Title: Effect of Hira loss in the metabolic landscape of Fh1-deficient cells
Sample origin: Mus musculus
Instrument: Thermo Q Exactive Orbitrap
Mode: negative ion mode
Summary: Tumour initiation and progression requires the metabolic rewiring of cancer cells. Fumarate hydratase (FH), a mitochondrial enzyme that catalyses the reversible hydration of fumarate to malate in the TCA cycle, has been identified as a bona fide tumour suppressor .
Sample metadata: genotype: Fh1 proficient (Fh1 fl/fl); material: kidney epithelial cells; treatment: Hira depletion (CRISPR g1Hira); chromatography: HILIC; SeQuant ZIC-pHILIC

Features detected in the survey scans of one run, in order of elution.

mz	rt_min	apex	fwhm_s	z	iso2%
321.916	16.69	3.0e5	11	-	-
274.927	16.69	1.3e5	11	-	-
70.312	16.69	1.2e5	8	-	-
449.862	16.71	1.0e6	15	-	-
150.963	16.71	8.7e5	22	-	-
190.944	16.71	7.3e5	20	-	-
82.974	16.71	7.3e5	8	-	-
191.951	16.71	5.3e5	17	-	-
246.899	16.71	3.9e5	10	-	-
286.891	16.71	3.9e5	15	-	-
122.972	16.71	3.4e5	21	-	-
349.390	16.71	1.5e5	8	-	-
134.973	16.71	1.3e5	10	-	-
390.380	16.71	1.2e5	11	-	-
674.799	16.73	9.7e5	10	-	-
767.415	16.73	9.3e5	8	-	-
167.961	16.73	9.2e5	20	-	-
440.887	16.73	8.8e5	15	-	-
185.972	16.73	8.3e5	21	-	-
473.861	16.73	7.7e5	8	-	-
772.246	16.73	6.8e5	11	2	-
537.834	16.73	6.6e5	9	-	-
186.973	16.73	5.8e5	17	-	-
716.790	16.73	5.2e5	8	-	-
855.727	16.73	5.0e5	7	-	-
610.825	16.73	5.0e5	8	-	-
123.971	16.73	4.9e5	23	-	-
270.929	16.73	4.6e5	15	-	-
527.331	16.73	4.5e5	9	-	-
683.775	16.73	3.8e5	6	-	-
355.902	16.73	2.9e5	9	-	-
146.980	16.73	2.7e5	15	-	-
71.983	16.73	1.3e5	17	-	-
295.406	16.75	1.1e6	10	-	-
789.405	16.75	1.0e6	8	-	-
303.910	16.75	9.0e5	13	-	-
749.763	16.75	9.0e5	9	-	-
168.973	16.75	8.6e5	20	-	-
866.718	16.75	8.1e5	8	-	-
813.736	16.75	8.1e5	8	-	-
